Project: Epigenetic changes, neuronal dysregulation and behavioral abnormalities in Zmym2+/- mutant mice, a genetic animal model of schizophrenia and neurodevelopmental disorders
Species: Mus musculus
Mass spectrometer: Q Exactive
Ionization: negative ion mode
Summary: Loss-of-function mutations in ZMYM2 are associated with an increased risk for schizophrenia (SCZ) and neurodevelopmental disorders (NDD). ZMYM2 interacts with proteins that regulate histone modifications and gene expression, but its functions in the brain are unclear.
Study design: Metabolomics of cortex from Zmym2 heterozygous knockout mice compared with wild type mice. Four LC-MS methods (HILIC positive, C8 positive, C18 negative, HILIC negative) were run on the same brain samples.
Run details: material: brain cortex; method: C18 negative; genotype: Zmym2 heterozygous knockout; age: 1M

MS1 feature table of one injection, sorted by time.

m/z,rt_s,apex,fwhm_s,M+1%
825.183,45,6.8e5,2,-
404.131,45,6.2e5,4,-
429.092,45,5.8e5,2,-
447.058,45,4.9e5,4,-
646.046,45,4.6e5,3,-
319.078,45,3.9e5,1,-
304.061,45,3.4e5,2,-
389.131,45,3.4e5,1,-
306.058,46,2.4e6,2,-
124.003,46,2.3e6,1,-
226.996,46,2.3e6,2,-
376.099,46,2.2e6,2,17
575.153,46,2.0e6,2,22
767.131,46,1.9e6,2,-
390.115,46,1.7e6,2,-
736.158,46,1.6e6,4,-
521.032,46,1.3e6,4,-
123.994,46,1.3e6,2,-
124.022,46,1.2e6,2,-
148.044,46,1.2e6,2,-
132.026,46,1.2e6,1,-
379.099,46,1.1e6,1,-
152.002,46,1.1e6,2,-
298.023,46,1.1e6,2,-
103.004,46,1.0e6,4,-
75.008,46,9.7e5,2,-
130.998,46,8.6e5,7,-
146.065,46,8.2e5,2,-
276.040,46,8.0e5,1,-
268.070,46,7.5e5,2,-
167.021,46,7.3e5,2,-
265.020,46,7.2e5,1,-
132.016,46,7.1e5,4,-
132.046,46,6.8e5,2,-
367.069,46,6.3e5,2,-
357.068,46,5.9e5,2,-
309.046,46,5.8e5,1,-
532.112,46,5.2e5,2,-
411.982,46,5.1e5,2,-
478.058,46,5.1e5,5,-
738.155,46,4.7e5,4,-
193.035,46,4.4e5,2,-
550.164,46,4.1e5,1,-
287.008,46,4.1e5,1,-
229.046,46,4.0e5,3,-
139.984,46,2.7e5,1,-
281.015,46,2.6e6,2,-
99.009,46,2.5e6,3,-
535.153,46,2.4e6,1,34
300.039,46,2.3e6,2,-
675.179,46,1.9e6,2,20
471.069,46,1.5e6,2,-
140.986,46,1.3e6,7,-
279.052,46,1.1e6,1,-
334.045,46,9.9e5,2,-
785.183,46,8.8e5,1,-
511.142,46,7.3e5,1,-
236.023,46,7.2e5,2,-
136.028,46,6.7e5,2,-
342.067,46,6.7e5,1,-
314.028,46,6.1e5,1,-
228.993,46,5.8e5,2,-
283.068,46,5.4e5,3,-
354.061,46,4.7e5,2,-
263.070,46,3.7e5,2,-
243.956,46,3.2e5,1,-
634.065,46,1.3e6,1,-
415.102,46,1.1e6,1,-
112.988,46,9.9e5,2,-
108.020,46,9.8e5,2,-
536.068,46,7.0e5,3,-
198.991,46,6.7e5,6,-
404.043,46,6.5e5,2,-
759.081,46,6.3e5,1,-
441.089,46,6.3e5,1,-
335.042,46,5.9e5,2,-
187.072,46,5.9e5,2,-
92.025,46,4.7e5,1,-
408.081,46,4.5e5,2,-
428.097,46,2.4e6,2,-
633.130,46,1.7e6,2,-
244.022,46,1.1e6,2,-
403.916,46,8.5e5,1,-
444.057,46,7.8e5,2,-
567.102,46,7.5e5,2,-
648.140,46,4.5e5,1,-
566.105,46,4.4e5,2,-
535.117,46,3.6e5,2,-
111.020,47,1.8e6,3,-
380.061,47,1.8e6,2,-
463.026,47,1.5e6,2,-
277.037,47,1.5e6,1,-
243.966,47,1.5e6,4,-
258.038,47,1.4e6,3,-
569.989,47,1.3e6,1,-
435.054,47,1.3e6,3,-
527.102,47,1.2e6,2,-
366.067,47,1.1e6,1,-
405.050,47,1.0e6,1,-
237.988,47,9.8e5,2,-
280.035,47,8.8e5,2,-
350.072,47,8.4e5,1,-
732.042,47,8.2e5,1,-
230.007,47,7.5e5,2,-
588.040,47,5.1e5,1,-
348.994,47,3.6e5,1,-
560.139,47,1.9e6,3,30
542.951,47,1.6e6,1,-
414.047,47,1.6e6,3,-
253.050,47,1.6e6,3,-
71.013,47,1.5e6,3,-
607.027,47,1.4e6,2,-
731.106,47,1.2e6,1,-
233.007,47,1.2e6,2,-
239.034,47,1.1e6,3,-
249.003,47,1.1e6,2,-
290.088,47,1.0e6,3,-
349.054,47,9.4e5,3,-
376.878,47,9.3e5,2,-
667.966,47,8.4e5,1,-
231.062,47,8.1e5,2,-
170.046,47,7.1e5,3,-
83.013,47,6.7e5,2,-
549.006,47,6.5e5,1,-
811.032,47,5.8e5,1,-
124.988,47,5.7e5,7,-
217.082,47,4.3e5,2,-
119.035,47,4.1e5,3,-
163.025,47,2.6e6,2,-
476.092,47,1.2e6,3,-
425.063,47,1.1e6,2,-
388.064,47,1.1e6,2,-
205.035,47,1.0e6,3,-
240.051,47,9.2e5,2,-
101.024,47,7.8e5,3,-
275.021,47,7.3e5,1,-
640.928,47,7.2e5,2,-
294.029,47,6.3e5,3,-
302.099,47,5.9e5,2,-
350.109,47,5.3e5,3,-
189.004,47,5.2e5,4,-
705.005,47,4.2e5,1,-
173.733,47,3.8e5,1,-
175.037,47,2.2e6,3,-
273.038,47,2.0e6,3,-
451.049,47,1.7e6,4,-
273.001,47,1.6e6,4,-
644.065,47,1.2e6,2,-
294.927,47,1.0e6,2,-
537.896,47,7.4e5,3,-
686.018,47,5.8e5,1,-
294.006,47,5.0e5,3,-
424.965,48,2.6e6,2,-
354.026,48,2.5e6,3,-
188.056,48,2.5e6,3,-
138.970,48,2.2e6,3,-
533.101,48,2.0e6,3,-
220.976,48,1.9e6,8,-
662.156,48,1.8e6,3,22
504.052,48,1.8e6,2,-
417.020,48,1.6e6,3,-
586.853,48,1.5e6,2,-
613.890,48,1.4e6,2,-
677.966,48,1.4e6,2,-
538.117,48,1.4e6,2,-
475.988,48,1.3e6,2,-
80.963,48,1.2e6,3,-
617.027,48,1.2e6,2,-
406.018,48,1.1e6,3,-
85.029,48,9.9e5,3,-
231.032,48,9.8e5,2,-
711.868,48,9.0e5,1,-
439.919,48,8.9e5,3,-
187.042,48,8.8e5,3,-
609.869,48,8.3e5,2,-
168.981,48,8.0e5,4,-
329.004,48,7.7e5,2,-
561.003,48,7.0e5,3,-
742.043,48,6.3e5,1,-
452.003,48,6.0e5,1,-
423.057,48,5.9e5,2,-
775.943,48,5.2e5,2,-
658.980,48,4.7e5,2,-
424.048,48,4.3e5,3,-
378.012,48,4.0e5,2,-
349.841,48,4.0e5,2,-
552.952,48,2.6e6,2,-
145.014,48,2.5e6,2,-
172.991,48,2.4e6,10,-
560.078,48,2.2e6,2,21
447.817,48,2.2e6,2,-
178.965,48,2.1e6,2,-
210.991,48,1.9e6,7,-
307.007,48,1.8e6,3,-
473.080,48,1.8e6,6,-
112.040,48,1.8e6,3,-
362.050,48,1.7e6,3,-
226.986,48,1.7e6,3,-
445.016,48,1.7e6,3,-
242.981,48,1.5e6,3,-
178.940,48,1.5e6,3,-
222.955,48,1.4e6,2,-
579.072,48,1.3e6,2,-
250.950,48,1.3e6,1,-
650.928,48,1.2e6,2,-
639.764,48,1.2e6,2,-
154.975,48,1.1e6,7,-
404.059,48,1.1e6,3,-
188.986,48,1.1e6,3,-
212.971,48,1.0e6,3,-
94.981,48,9.8e5,4,-
261.037,48,9.5e5,2,-
568.825,48,9.5e5,2,-
240.966,48,8.8e5,3,-
252.966,48,8.6e5,2,-
162.970,48,8.4e5,3,-
431.036,48,8.4e5,2,-
462.921,48,8.1e5,2,-
134.976,48,8.1e5,3,-
166.965,48,7.9e5,3,-
341.942,48,7.9e5,4,-
223.001,48,7.4e5,3,-
499.036,48,7.2e5,2,-
382.100,48,7.2e5,3,-
80.965,48,6.7e5,2,-
268.983,48,6.6e5,2,-
624.801,48,6.3e5,2,-
756.958,48,5.8e5,2,-
521.968,48,5.7e5,3,-
608.835,48,5.4e5,2,-
484.986,48,5.4e5,2,-
164.986,48,5.3e5,2,-
587.017,48,5.0e5,2,-
238.986,48,4.9e5,2,-
605.863,48,4.7e5,3,-
492.932,48,4.7e5,3,-
273.966,48,4.4e5,3,-
92.227,48,4.1e5,8,-
236.971,48,2.6e6,3,-
607.076,48,2.4e6,7,-
364.944,48,1.9e6,3,-
574.934,48,1.8e6,3,-
336.016,48,1.5e6,3,-
639.010,48,7.5e5,2,-
97.959,48,5.5e5,3,-
268.960,48,5.4e5,3,-
748.906,48,5.2e5,1,-
186.964,48,4.9e5,3,-
218.103,48,4.5e5,3,-
459.030,49,2.6e6,2,-
98.956,49,2.6e6,10,-
541.787,49,1.2e6,2,-
330.879,49,9.1e5,2,-
588.074,49,6.8e5,4,-
522.941,49,5.0e5,2,-
530.067,49,4.5e5,3,-
75.329,49,4.4e5,2,-
161.045,49,4.4e5,2,-
526.997,49,4.2e5,2,-
535.036,49,4.1e5,6,-
129.472,49,3.7e5,2,-
289.999,49,3.0e5,2,-
443.811,49,2.0e6,3,-
510.858,49,1.1e6,2,-
604.068,49,9.2e5,3,-
590.905,49,7.8e5,2,-
447.030,49,7.6e5,3,-
388.878,49,4.4e5,3,-
386.999,49,4.3e5,2,-
326.979,49,2.1e6,3,-
526.823,49,1.0e6,2,-
345.022,49,6.8e5,3,-
254.034,49,5.5e5,3,-
544.923,49,5.4e5,2,-
688.876,49,5.3e5,1,-
232.902,49,4.0e5,1,-
274.104,50,1.6e6,2,-
322.044,50,1.0e6,3,-
216.919,50,8.2e5,3,-
249.873,50,6.6e5,2,-
238.891,50,5.5e5,4,-
505.917,50,4.4e5,1,-
314.896,50,4.4e5,3,-
366.066,50,2.8e5,1,-
281.014,50,1.2e6,2,-
373.065,50,9.7e5,3,-
566.105,50,9.2e5,4,-
420.021,50,6.8e5,4,-
288.083,50,6.2e5,2,-
230.007,50,5.7e5,2,-
348.961,50,3.3e5,2,-
341.029,50,3.2e5,2,-
75.008,50,6.8e5,2,-
254.015,50,6.6e5,2,-
251.989,50,6.1e5,1,-
260.088,50,4.2e5,1,-
304.061,50,4.0e5,3,-
736.159,50,3.4e5,1,-
144.002,50,2.7e5,2,-
195.051,50,1.8e6,2,-
281.051,50,9.5e5,2,-
633.127,50,8.3e5,2,-
445.086,50,7.1e5,2,-
263.040,50,6.5e5,2,-
257.078,50,6.1e5,2,-
187.072,50,5.7e5,2,-
476.074,50,5.2e5,3,-
145.062,50,3.4e5,2,-
297.070,50,3.3e5,1,-
180.066,50,2.7e5,2,-
709.119,51,2.4e6,3,28
282.084,51,7.3e5,4,-
373.055,51,6.6e5,2,-
371.070,51,6.6e5,2,-
105.019,51,6.4e5,2,-
233.047,51,6.3e5,2,-
293.990,51,6.0e5,1,-
404.042,51,5.7e5,2,-
272.088,51,5.5e5,3,-
333.093,51,5.4e5,3,-
378.971,51,4.5e5,3,-
119.035,51,4.4e5,5,-
404.130,51,4.3e5,2,-
236.023,51,3.7e5,2,-
536.095,51,3.6e5,2,-
231.032,51,3.5e5,3,-
288.940,51,3.1e5,2,-
304.078,51,1.0e6,3,-
305.570,51,5.7e5,4,-
731.104,51,5.2e5,4,-
366.020,51,4.4e5,2,-
505.107,51,4.4e5,3,-
231.894,51,3.7e5,3,-
456.052,51,3.7e5,2,-
277.037,51,3.3e5,1,-
368.058,51,2.9e5,2,-
346.055,51,1.9e6,6,-
309.102,51,1.3e6,6,-
535.117,51,8.8e5,3,-
273.966,51,4.9e5,2,-
72.993,51,4.3e5,4,-
527.102,51,3.5e5,3,-
338.066,51,2.7e5,2,-
568.127,51,2.1e6,4,17
404.060,51,1.5e6,3,-
303.012,51,9.4e5,3,-
608.077,51,8.8e5,7,-
393.043,51,7.8e5,3,-
261.072,51,7.1e5,3,-
807.097,51,6.8e5,3,-
302.099,51,4.5e5,5,-
388.064,51,3.5e5,6,-
343.007,51,3.2e5,4,-
344.038,52,2.5e6,4,16
478.096,52,1.8e6,6,22
424.965,52,1.8e6,3,-
307.007,52,1.5e6,3,-
361.017,52,1.3e6,3,-
96.979,52,9.9e5,2,-
178.884,52,8.6e5,3,-
258.038,52,7.9e5,6,-
421.038,52,7.7e5,7,-
530.067,52,6.0e5,3,-
230.991,52,5.4e5,6,-
170.995,52,5.1e5,5,-
174.024,52,4.2e5,5,-
174.059,52,3.3e5,3,-
354.061,52,3.2e5,4,-
204.999,52,3.2e5,8,-
286.981,52,3.0e5,1,-
109.004,52,2.7e5,3,-
368.999,52,1.4e6,7,-
560.078,52,1.2e6,3,-
196.894,52,1.1e6,3,-
110.985,52,9.5e5,6,-
469.059,52,8.5e5,3,-
379.028,52,8.2e5,3,-
470.046,52,7.7e5,3,-
639.010,52,7.3e5,6,-
439.049,52,6.6e5,2,-
371.014,52,6.2e5,2,-
650.928,52,6.0e5,5,-
613.808,52,5.9e5,6,-
505.072,52,4.9e5,3,-
586.852,52,4.4e5,2,-
388.878,52,3.6e5,2,-
417.855,52,3.3e5,3,-
268.915,52,3.1e5,2,-
336.973,52,2.9e5,2,-
284.978,52,2.2e6,6,-
520.054,52,1.7e6,3,38
243.027,52,1.7e6,6,-
417.020,52,1.7e6,6,-
116.928,52,1.5e6,5,-
461.046,52,1.4e6,3,-
552.952,52,1.1e6,3,-
462.921,52,8.9e5,3,-
185.012,52,8.5e5,2,-
436.965,52,8.3e5,2,-
97.974,52,6.7e5,2,-
